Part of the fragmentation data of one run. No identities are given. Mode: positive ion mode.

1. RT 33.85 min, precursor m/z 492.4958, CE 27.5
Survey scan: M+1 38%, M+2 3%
x = [50.5369,54.7214,89.1966,91.9510,100.1894,158.6128,159.6914,232.4200,346.8247,492.4983]
abundance = [0.03,0.07,0.04,0.11,0.04,0.04,0.04,0.04,0.05,1.00]

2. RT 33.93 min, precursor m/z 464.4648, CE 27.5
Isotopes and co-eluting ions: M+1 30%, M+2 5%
x = [91.9516,219.9480,313.9770,464.4659]
abundance = [0.09,0.03,0.04,1.00]

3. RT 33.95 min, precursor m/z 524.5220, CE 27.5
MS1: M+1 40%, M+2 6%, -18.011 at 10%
x = [91.9526,464.4660]
abundance = [0.04,1.00]

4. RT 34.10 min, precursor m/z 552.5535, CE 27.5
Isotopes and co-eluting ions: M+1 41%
x = [492.4977]
abundance = [1.00]

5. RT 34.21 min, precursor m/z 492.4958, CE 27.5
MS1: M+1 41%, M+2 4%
x = [91.9493,91.9546,129.0771,247.9281,492.4974]
abundance = [0.12,0.08,0.04,0.04,1.00]

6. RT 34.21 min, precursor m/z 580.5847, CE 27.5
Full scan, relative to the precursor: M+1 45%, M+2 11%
x = [91.9498,91.9548,520.4512,520.5294]
abundance = [0.04,0.04,0.04,1.00]

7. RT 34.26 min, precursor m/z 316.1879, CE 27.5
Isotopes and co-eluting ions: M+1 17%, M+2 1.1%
x = [91.9513,260.1251,316.1892]
abundance = [0.04,0.03,1.00]

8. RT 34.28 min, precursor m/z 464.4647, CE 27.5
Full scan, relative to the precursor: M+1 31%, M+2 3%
x = [51.6068,66.8797,87.5230,91.9507,93.9527,464.4660]
abundance = [0.04,0.03,0.03,0.10,0.04,1.00]

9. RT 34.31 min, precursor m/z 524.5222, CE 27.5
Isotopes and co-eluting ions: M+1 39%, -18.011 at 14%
x = [91.9506,464.4659]
abundance = [0.04,1.00]

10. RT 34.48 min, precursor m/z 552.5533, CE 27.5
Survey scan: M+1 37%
x = [91.9512,492.4975]
abundance = [0.05,1.00]

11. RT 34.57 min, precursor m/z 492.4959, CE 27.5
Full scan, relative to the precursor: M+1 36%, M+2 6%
x = [91.9527,122.8611,203.2425,213.8786,218.8071,298.1216,409.8276,441.1242,492.4981]
abundance = [0.09,0.04,0.05,0.04,0.05,0.05,0.05,0.05,1.00]

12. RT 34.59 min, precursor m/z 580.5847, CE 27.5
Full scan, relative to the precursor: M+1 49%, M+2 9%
x = [520.4503,520.5291]
abundance = [0.03,1.00]

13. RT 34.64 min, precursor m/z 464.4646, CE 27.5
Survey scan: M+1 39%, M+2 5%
x = [91.9496,91.9543,138.0322,464.4660]
abundance = [0.06,0.04,0.04,1.00]

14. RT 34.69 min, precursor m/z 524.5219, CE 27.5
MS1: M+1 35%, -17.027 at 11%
x = [91.9504,464.4663]
abundance = [0.04,1.00]

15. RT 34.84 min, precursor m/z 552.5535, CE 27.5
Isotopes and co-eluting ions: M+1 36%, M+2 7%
x = [492.4977]
abundance = [1.00]

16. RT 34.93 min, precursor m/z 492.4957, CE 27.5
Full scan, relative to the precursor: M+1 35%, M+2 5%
x = [90.9769,91.9510,116.9722,492.4976]
abundance = [0.04,0.12,0.04,1.00]

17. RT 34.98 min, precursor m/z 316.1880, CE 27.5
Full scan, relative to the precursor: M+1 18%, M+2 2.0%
x = [58.9133,91.9505,148.8128,256.2639,304.8314,316.1891]
abundance = [0.02,0.04,0.03,0.04,0.03,1.00]

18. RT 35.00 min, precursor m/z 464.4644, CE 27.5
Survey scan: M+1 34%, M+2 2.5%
x = [51.6068,51.7492,51.7864,64.6826,66.4960,66.5206,68.4478,86.7672,91.9526,111.3101,464.4663]
abundance = [0.05,0.02,0.02,0.03,0.02,0.03,0.03,0.03,0.07,0.03,1.00]

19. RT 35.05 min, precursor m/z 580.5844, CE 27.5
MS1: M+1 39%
x = [91.9538,520.5294]
abundance = [0.04,1.00]

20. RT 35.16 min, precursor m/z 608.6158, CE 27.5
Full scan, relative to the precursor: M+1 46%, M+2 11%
x = [60.9507,91.9505,91.9557,92.0537,548.5610]
abundance = [0.05,0.09,0.03,0.03,1.00]

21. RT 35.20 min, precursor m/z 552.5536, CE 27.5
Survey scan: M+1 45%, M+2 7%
x = [492.4977]
abundance = [1.00]

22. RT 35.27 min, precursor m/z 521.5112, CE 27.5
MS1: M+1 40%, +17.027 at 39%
x = [75.0265,91.9503,93.0370,115.0581,161.9113,270.2562,319.0271,521.5157]
abundance = [0.14,0.14,0.31,0.08,0.05,0.05,0.06,1.00]

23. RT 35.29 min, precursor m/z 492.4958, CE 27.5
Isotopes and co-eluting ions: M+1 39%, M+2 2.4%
x = [78.9819,91.9511,346.0604,347.3012,384.4377,391.8240,492.4974]
abundance = [0.04,0.14,0.05,0.05,0.04,0.07,1.00]

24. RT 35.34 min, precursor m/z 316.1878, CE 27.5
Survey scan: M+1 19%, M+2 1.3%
x = [62.0837,78.0455,260.1249,316.1893]
abundance = [0.03,0.03,0.05,1.00]

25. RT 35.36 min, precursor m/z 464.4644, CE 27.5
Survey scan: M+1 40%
x = [70.9819,75.0612,80.1118,82.9100,91.9520,114.8689,358.1905,429.8337,464.4654]
abundance = [0.04,0.03,0.03,0.03,0.08,0.03,0.03,0.04,1.00]

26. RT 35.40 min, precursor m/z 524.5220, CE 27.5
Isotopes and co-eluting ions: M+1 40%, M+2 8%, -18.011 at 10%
x = [91.9520,464.4662]
abundance = [0.04,1.00]

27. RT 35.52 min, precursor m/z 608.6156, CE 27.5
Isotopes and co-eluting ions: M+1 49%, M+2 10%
x = [60.9506,91.9504,548.5615,548.6475]
abundance = [0.04,0.10,1.00,0.05]

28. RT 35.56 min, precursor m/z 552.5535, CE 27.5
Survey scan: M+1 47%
x = [492.4974]
abundance = [1.00]

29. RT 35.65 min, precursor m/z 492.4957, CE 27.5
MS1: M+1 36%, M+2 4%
x = [91.9492,150.8567,231.1150,463.5220,492.4970]
abundance = [0.06,0.04,0.05,0.05,1.00]

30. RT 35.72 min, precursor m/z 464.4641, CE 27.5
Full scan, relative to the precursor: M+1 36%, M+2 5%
x = [76.0487,91.9526,101.8839,320.0906,353.7258,464.4660]
abundance = [0.03,0.08,0.03,0.04,0.04,1.00]

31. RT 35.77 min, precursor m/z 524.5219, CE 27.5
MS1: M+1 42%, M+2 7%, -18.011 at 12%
x = [464.4663]
abundance = [1.00]

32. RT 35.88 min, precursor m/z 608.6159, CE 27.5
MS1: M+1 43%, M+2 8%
x = [60.9506,91.9523,469.1851,548.5604]
abundance = [0.05,0.09,0.03,1.00]

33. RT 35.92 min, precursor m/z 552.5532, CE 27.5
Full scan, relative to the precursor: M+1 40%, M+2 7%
x = [91.9519,492.4976]
abundance = [0.04,1.00]

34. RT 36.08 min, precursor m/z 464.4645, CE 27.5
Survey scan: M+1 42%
x = [91.9502,117.8696,464.4659]
abundance = [0.03,0.03,1.00]

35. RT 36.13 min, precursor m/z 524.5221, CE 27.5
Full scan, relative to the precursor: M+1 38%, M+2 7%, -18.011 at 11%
x = [464.4661]
abundance = [1.00]

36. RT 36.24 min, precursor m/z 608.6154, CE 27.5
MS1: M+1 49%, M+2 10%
x = [60.9506,91.9519,548.5602]
abundance = [0.06,0.10,1.00]

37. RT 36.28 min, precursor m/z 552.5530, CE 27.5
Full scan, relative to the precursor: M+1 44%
x = [91.9498,492.4977]
abundance = [0.03,1.00]

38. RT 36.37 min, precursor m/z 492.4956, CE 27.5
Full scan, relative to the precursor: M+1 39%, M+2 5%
x = [91.9489,235.9817,391.8279,465.4223,492.4980]
abundance = [0.09,0.05,0.05,0.05,1.00]

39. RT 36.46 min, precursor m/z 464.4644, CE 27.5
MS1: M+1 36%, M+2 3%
x = [51.9299,91.9516,148.0800,408.9841,464.4656]
abundance = [0.02,0.07,0.03,0.03,1.00]

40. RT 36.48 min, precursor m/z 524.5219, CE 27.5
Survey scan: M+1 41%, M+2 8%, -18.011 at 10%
x = [91.9521,464.4659]
abundance = [0.03,1.00]

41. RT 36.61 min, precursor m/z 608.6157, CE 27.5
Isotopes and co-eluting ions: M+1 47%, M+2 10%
x = [60.9506,91.9486,91.9537,548.5608,580.1917]
abundance = [0.06,0.05,0.06,1.00,0.03]

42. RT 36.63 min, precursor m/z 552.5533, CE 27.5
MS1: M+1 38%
x = [492.4973]
abundance = [1.00]

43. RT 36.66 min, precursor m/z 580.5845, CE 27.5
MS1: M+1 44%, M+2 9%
x = [91.9494,91.9548,520.5295]
abundance = [0.06,0.04,1.00]

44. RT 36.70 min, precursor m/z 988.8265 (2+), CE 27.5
x = [158.9642,226.9520,236.5083,240.9679,251.7509,274.6935,294.9406,302.3498,308.9553,362.9278,376.9431,430.9164,444.9316,498.9048]
abundance = [0.09,1.00,0.07,0.60,0.06,0.06,0.11,0.06,0.09,0.52,0.56,0.38,0.48,0.09]

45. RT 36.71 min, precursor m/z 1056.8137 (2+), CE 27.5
x = [158.9644,226.9519,240.9670,362.9257,376.9429,430.9165,444.9326,512.9209,566.8917,583.8295,681.8107,873.0550,1076.5837,1671.4266]
abundance = [0.16,1.00,0.59,0.73,0.63,0.66,0.94,0.17,0.12,0.12,0.12,0.13,0.13,0.15]

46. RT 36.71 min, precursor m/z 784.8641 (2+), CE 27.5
x = [115.6696,120.1549,125.2513,172.9807,176.5788,190.1328,226.9522,240.9676,308.9556,362.9287,376.9435,444.9323,581.0164,1056.3684]
abundance = [0.04,0.04,0.05,0.08,0.07,0.05,0.93,1.00,0.12,0.15,0.24,0.11,0.08,0.09]

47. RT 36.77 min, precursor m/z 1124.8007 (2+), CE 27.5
x = [158.9651,226.9515,240.9673,278.6832,312.9015,362.9267,371.0206,376.9445,430.9144,444.9315,512.9183,674.6071,840.1714,932.6929]
abundance = [0.16,1.00,0.57,0.17,0.19,0.60,0.19,0.71,0.56,0.81,0.26,0.21,0.23,0.22]

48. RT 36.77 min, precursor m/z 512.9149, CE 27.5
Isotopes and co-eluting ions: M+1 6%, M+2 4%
x = [53.0114,88.1169,91.9491,103.0199,158.9653,243.7567,254.1283,314.7730,482.1925]
abundance = [0.24,0.34,1.00,0.27,0.31,0.32,0.27,0.26,0.30]

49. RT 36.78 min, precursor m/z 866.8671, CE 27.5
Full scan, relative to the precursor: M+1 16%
x = [91.9480,91.9542,119.0484,144.8924,166.0702,226.9523,240.9677,254.9839,315.7110,336.7695,376.9442,383.7014,389.1438,390.9521]
abundance = [0.37,0.60,0.17,0.15,0.16,0.62,1.00,0.21,0.17,0.16,0.21,0.18,0.16,0.17]

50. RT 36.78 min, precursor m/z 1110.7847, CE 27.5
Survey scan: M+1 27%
x = [88.8621,91.9518,158.9647,226.9524,270.8857,362.9265,427.2495,430.9142]
abundance = [0.16,1.00,0.22,0.94,0.16,0.52,0.17,0.38]

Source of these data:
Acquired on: Thermo Q Exactive Orbitrap
Run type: pooled QC
This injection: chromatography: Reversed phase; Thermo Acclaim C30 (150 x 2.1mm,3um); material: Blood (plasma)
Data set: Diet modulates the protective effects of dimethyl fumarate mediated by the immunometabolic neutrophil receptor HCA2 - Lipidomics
